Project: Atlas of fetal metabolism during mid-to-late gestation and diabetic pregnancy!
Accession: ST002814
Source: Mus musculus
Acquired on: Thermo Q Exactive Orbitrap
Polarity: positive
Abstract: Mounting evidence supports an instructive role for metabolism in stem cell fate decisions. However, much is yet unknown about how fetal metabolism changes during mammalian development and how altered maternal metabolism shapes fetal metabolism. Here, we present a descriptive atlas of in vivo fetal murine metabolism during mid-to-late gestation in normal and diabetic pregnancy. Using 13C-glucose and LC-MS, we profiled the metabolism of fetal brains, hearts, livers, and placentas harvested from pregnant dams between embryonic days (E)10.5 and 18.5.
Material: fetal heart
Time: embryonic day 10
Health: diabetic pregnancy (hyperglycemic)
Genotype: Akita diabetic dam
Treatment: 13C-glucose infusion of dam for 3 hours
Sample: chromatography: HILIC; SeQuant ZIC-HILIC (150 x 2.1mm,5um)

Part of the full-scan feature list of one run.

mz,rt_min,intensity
157.098,5.93,4.3e4
174.039,5.93,3.5e4
504.138,5.93,2.6e4
245.150,5.93,2.4e4
245.125,5.93,2.0e4
71.074,5.93,1.6e4
116.064,5.98,2.5e5
286.177,5.98,9.6e4
113.108,5.98,4.5e4
113.035,5.98,3.5e4
212.057,5.98,3.4e4
399.163,5.98,3.4e4
422.160,5.98,3.0e4
74.097,5.98,2.5e4
402.134,5.98,1.4e4
117.077,6.04,2.2e5
343.235,6.04,1.1e5
229.155,6.04,8.0e4
253.117,6.04,5.8e4
220.094,6.04,2.8e4
150.113,6.04,1.9e4
160.035,6.09,9.5e4
219.134,6.09,8.1e4
154.027,6.09,6.5e4
116.093,6.09,5.4e4
116.144,6.09,4.6e4
786.164,6.09,4.5e4
155.155,6.09,4.3e4
498.282,6.09,4.0e4
119.079,6.09,3.5e4
116.005,6.09,3.2e4
146.082,6.15,2.6e5
250.052,6.15,1.9e5
173.093,6.15,1.7e5
248.125,6.15,1.2e5
284.100,6.15,1.2e5
369.214,6.15,6.5e4
216.087,6.15,6.2e4
260.197,6.15,5.3e4
306.081,6.15,5.2e4
297.145,6.15,5.2e4
209.069,6.15,4.2e4
329.006,6.15,2.5e4
136.076,6.20,2.2e5
161.092,6.20,1.4e5
182.191,6.20,1.1e5
160.126,6.20,1.0e5
162.080,6.20,9.9e4
226.046,6.20,7.3e4
204.064,6.20,5.5e4
288.203,6.20,5.3e4
162.158,6.20,4.5e4
161.948,6.20,4.1e4
119.050,6.20,3.8e4
154.045,6.20,3.0e4
445.165,6.20,3.0e4
162.004,6.20,2.5e4
162.087,6.25,2.8e5
165.055,6.25,2.5e5
143.082,6.25,1.9e5
115.051,6.25,1.6e5
160.140,6.25,8.3e4
160.187,6.25,8.3e4
122.117,6.25,6.1e4
458.188,6.25,5.0e4
342.140,6.25,4.7e4
244.130,6.25,4.7e4
200.059,6.25,4.5e4
347.096,6.25,4.4e4
122.100,6.25,3.2e4
272.080,6.25,2.7e4
254.124,6.31,1.8e5
279.102,6.31,8.5e4
203.103,6.31,7.9e4
198.089,6.31,7.3e4
201.124,6.31,7.2e4
123.041,6.31,7.1e4
161.131,6.31,6.6e4
102.092,6.31,5.4e4
393.170,6.31,5.4e4
122.046,6.31,4.2e4
338.075,6.31,3.9e4
243.109,6.31,3.8e4
147.045,6.31,3.7e4
153.139,6.31,3.2e4
85.029,6.31,3.0e4
231.063,6.31,2.7e4
252.145,6.31,2.3e4
276.196,6.37,1.1e5
160.080,6.37,1.0e5
160.162,6.37,6.9e4
353.156,6.37,5.9e4
419.167,6.37,4.9e4
274.188,6.37,3.3e4
396.917,6.37,3.1e4
155.107,6.37,2.9e4
197.090,6.42,2.1e5
160.156,6.42,1.3e5
188.036,6.42,1.2e5
160.108,6.42,4.8e4
471.163,6.42,4.7e4
386.100,6.42,4.6e4
178.108,6.42,4.0e4
618.184,6.42,3.4e4
97.992,6.42,3.2e4
256.060,6.42,2.8e4
146.137,6.42,2.7e4
206.068,6.42,2.5e4
238.093,6.48,2.1e5
364.118,6.48,1.7e5
385.130,6.48,1.1e5
212.130,6.48,8.9e4
276.049,6.48,6.2e4
144.102,6.48,5.0e4
202.072,6.48,4.2e4
156.041,6.48,2.7e4
104.083,6.48,1.9e4
247.130,6.54,9.7e4
139.018,6.54,7.1e4
341.156,6.54,6.7e4
164.067,6.54,5.7e4
146.981,6.54,5.6e4
219.123,6.54,2.4e4
112.076,6.54,2.2e4
276.145,6.54,2.2e4
139.051,6.54,1.9e4
147.023,6.54,1.8e4
221.019,6.59,6.0e4
197.079,6.59,4.6e4
408.167,6.59,4.3e4
342.203,6.59,3.5e4
181.009,6.59,3.2e4
224.092,6.59,3.1e4
266.124,6.59,2.5e4
480.129,6.59,2.1e4
141.114,6.59,1.6e4
315.159,6.65,2.0e5
269.040,6.65,1.4e5
212.126,6.65,7.1e4
302.100,6.65,3.8e4
100.076,6.65,3.5e4
89.035,6.65,2.8e4
104.059,6.65,2.1e4
382.201,6.65,2.1e4
156.103,6.65,1.5e4
192.124,6.70,2.1e5
286.115,6.70,2.1e5
175.097,6.70,8.6e4
262.129,6.70,6.4e4
204.099,6.70,6.0e4
157.087,6.70,5.6e4
225.074,6.70,5.2e4
210.077,6.70,4.9e4
235.093,6.70,4.2e4
329.042,6.70,4.1e4
344.092,6.70,2.9e4
232.061,6.70,2.6e4
810.135,6.70,2.6e4
291.022,6.70,2.5e4
118.069,6.70,2.0e4
178.036,6.70,1.7e4
173.022,6.70,1.7e4
124.097,6.70,1.7e4
211.089,6.76,2.5e5
212.062,6.76,1.5e5
208.079,6.76,8.0e4
718.023,6.76,6.9e4
221.043,6.76,6.8e4
352.102,6.76,5.9e4
716.026,6.76,5.6e4
286.150,6.76,5.5e4
318.940,6.76,5.5e4
309.043,6.76,5.2e4
720.021,6.76,5.1e4
236.073,6.76,4.5e4
400.118,6.76,4.5e4
212.133,6.76,4.2e4
155.045,6.76,4.1e4
212.079,6.76,3.4e4
259.093,6.76,3.4e4
183.041,6.76,3.4e4
292.036,6.76,3.3e4
722.017,6.76,3.3e4
128.057,6.76,3.1e4
334.141,6.76,3.1e4
246.134,6.76,2.8e4
123.056,6.76,2.3e4
171.100,6.76,2.0e4
227.212,6.76,1.7e4
304.087,6.81,2.6e5
289.050,6.81,2.4e5
220.119,6.81,2.0e5
408.145,6.81,1.8e5
203.092,6.81,1.4e5
186.097,6.81,1.3e5
206.134,6.81,1.2e5
162.077,6.81,1.2e5
212.128,6.81,1.2e5
212.106,6.81,1.2e5
258.045,6.81,1.1e5
129.041,6.81,1.1e5
216.064,6.81,1.1e5
307.060,6.81,9.2e4
303.091,6.81,6.3e4
202.071,6.81,5.9e4
312.987,6.81,5.7e4
213.016,6.81,4.5e4
230.043,6.81,4.3e4
264.109,6.81,4.2e4
390.134,6.81,4.0e4
435.081,6.81,4.0e4
203.124,6.81,4.0e4
356.092,6.81,4.0e4
139.076,6.81,3.8e4
163.072,6.81,3.6e4
384.151,6.81,3.0e4
391.962,6.81,2.9e4
671.180,6.81,2.8e4
348.087,6.81,2.6e4
272.135,6.81,2.5e4
124.898,6.81,2.4e4
164.083,6.81,2.4e4
176.129,6.81,2.4e4
277.015,6.81,2.3e4
330.130,6.81,2.3e4
209.083,6.81,2.2e4
211.985,6.81,2.2e4
165.087,6.81,2.1e4
191.111,6.81,2.1e4
242.124,6.81,2.0e4
250.069,6.81,1.9e4
234.109,6.81,1.6e4
413.098,6.87,2.4e5
165.076,6.87,2.3e5
313.984,6.87,2.2e5
148.097,6.87,1.8e5
212.087,6.87,1.6e5
322.107,6.87,1.4e5
290.155,6.87,1.3e5
212.112,6.87,1.2e5
147.066,6.87,1.1e5
129.055,6.87,7.8e4
332.075,6.87,6.5e4
226.109,6.87,6.1e4
380.097,6.87,6.1e4
287.145,6.87,5.3e4
194.010,6.87,4.5e4
268.103,6.87,4.5e4
287.061,6.87,4.5e4
111.045,6.87,4.2e4
188.104,6.87,4.1e4
190.083,6.87,4.1e4
248.113,6.87,4.0e4
276.192,6.87,3.6e4
156.985,6.87,2.8e4
201.017,6.92,1.2e5
201.053,6.92,8.1e4
446.055,6.92,8.0e4
499.058,6.92,7.3e4
175.061,6.92,7.1e4
79.007,6.92,6.9e4
552.061,6.92,6.9e4
79.451,6.92,6.7e4
157.050,6.92,5.9e4
232.122,6.92,5.7e4
210.062,6.92,5.5e4
554.059,6.92,5.5e4
236.006,6.92,5.4e4
574.096,6.92,5.0e4
287.045,6.92,4.8e4
269.977,6.92,4.5e4
214.111,6.92,4.3e4
874.076,6.92,4.3e4
607.060,6.92,4.3e4
348.071,6.92,3.8e4
167.155,6.92,3.7e4
212.070,6.92,3.7e4
116.046,6.92,3.4e4
872.079,6.92,3.4e4
152.984,6.92,2.3e4
350.103,6.92,2.3e4
168.961,6.92,2.2e4
198.011,6.92,2.2e4
228.099,6.92,2.0e4
163.061,6.97,2.6e5
288.139,6.97,2.2e5
310.114,6.97,2.2e5
707.078,6.97,2.1e5
338.051,6.97,2.0e5
340.048,6.97,1.6e5
274.092,6.97,1.5e5
721.057,6.97,1.2e5
292.104,6.97,1.1e5
231.118,6.97,1.0e5
177.044,6.97,1.0e5
336.054,6.97,9.7e4
285.129,6.97,9.3e4
102.129,6.97,8.9e4
79.229,6.97,8.6e4
120.100,6.97,8.6e4
178.072,6.97,8.4e4
179.041,6.97,7.7e4
342.045,6.97,7.4e4
444.058,6.97,7.2e4
448.051,6.97,7.1e4
144.066,6.97,6.9e4
553.060,6.97,6.6e4
285.048,6.97,6.5e4
212.118,6.97,6.4e4
213.108,6.97,6.1e4
212.075,6.97,6.0e4
212.052,6.97,5.8e4
156.052,6.97,5.6e4
220.065,6.97,5.6e4
204.087,6.97,5.3e4
85.029,6.97,5.3e4
497.061,6.97,5.3e4
401.215,6.97,4.9e4
127.040,6.97,4.8e4
212.137,6.97,4.7e4
873.077,6.97,4.7e4
501.055,6.97,4.6e4
80.949,6.97,4.3e4
226.103,6.97,4.1e4
183.044,6.97,3.9e4
380.049,6.97,3.9e4
875.075,6.97,3.8e4
195.088,6.97,3.8e4
196.082,6.97,3.6e4
551.063,6.97,3.6e4
244.119,6.97,3.2e4
283.051,6.97,3.1e4
196.007,6.97,2.9e4
234.098,7.02,3.0e5
300.130,7.02,2.8e5
191.103,7.02,2.7e5
223.082,7.02,2.7e5
308.092,7.02,2.4e5
145.050,7.02,2.4e5
255.119,7.02,2.3e5
253.112,7.02,2.3e5
254.115,7.02,1.6e5
183.097,7.02,1.4e5
218.046,7.02,1.3e5
301.075,7.02,1.2e5
231.098,7.02,1.2e5
135.067,7.02,1.1e5
256.166,7.02,1.0e5
240.119,7.02,1.0e5
121.063,7.02,9.6e4
237.108,7.02,9.2e4
148.061,7.02,8.0e4
669.182,7.02,7.6e4
181.034,7.02,7.5e4
360.151,7.02,7.2e4
151.070,7.02,6.9e4
216.087,7.02,6.5e4
187.061,7.02,4.6e4
240.109,7.02,4.3e4
605.064,7.02,4.3e4
161.093,7.02,4.2e4
184.065,7.02,4.1e4
182.049,7.02,3.8e4
442.060,7.02,3.8e4
218.103,7.02,3.7e4
222.098,7.02,3.1e4
392.113,7.02,3.0e4
174.077,7.02,2.3e4
233.114,7.02,2.2e4
233.064,7.08,2.8e5
206.063,7.08,2.5e5
219.027,7.08,2.4e5
331.154,7.08,2.4e5
244.080,7.08,2.0e5
193.095,7.08,1.7e5
229.119,7.08,1.6e5
124.999,7.08,1.4e5
307.027,7.08,1.3e5
176.092,7.08,1.1e5
502.146,7.08,1.1e5
439.066,7.08,1.1e5
120.080,7.08,1.0e5
330.140,7.08,1.0e5
383.116,7.08,9.7e4
304.101,7.08,9.3e4
141.030,7.08,8.6e4
312.117,7.08,8.3e4
247.141,7.08,7.5e4
378.081,7.08,7.4e4
226.129,7.08,7.1e4
225.047,7.08,7.1e4
332.092,7.08,6.9e4
208.070,7.08,6.9e4
389.137,7.08,6.7e4
212.054,7.08,6.6e4
120.048,7.08,6.1e4
346.107,7.08,5.9e4
193.083,7.08,5.9e4
427.051,7.08,4.8e4
261.138,7.08,4.8e4
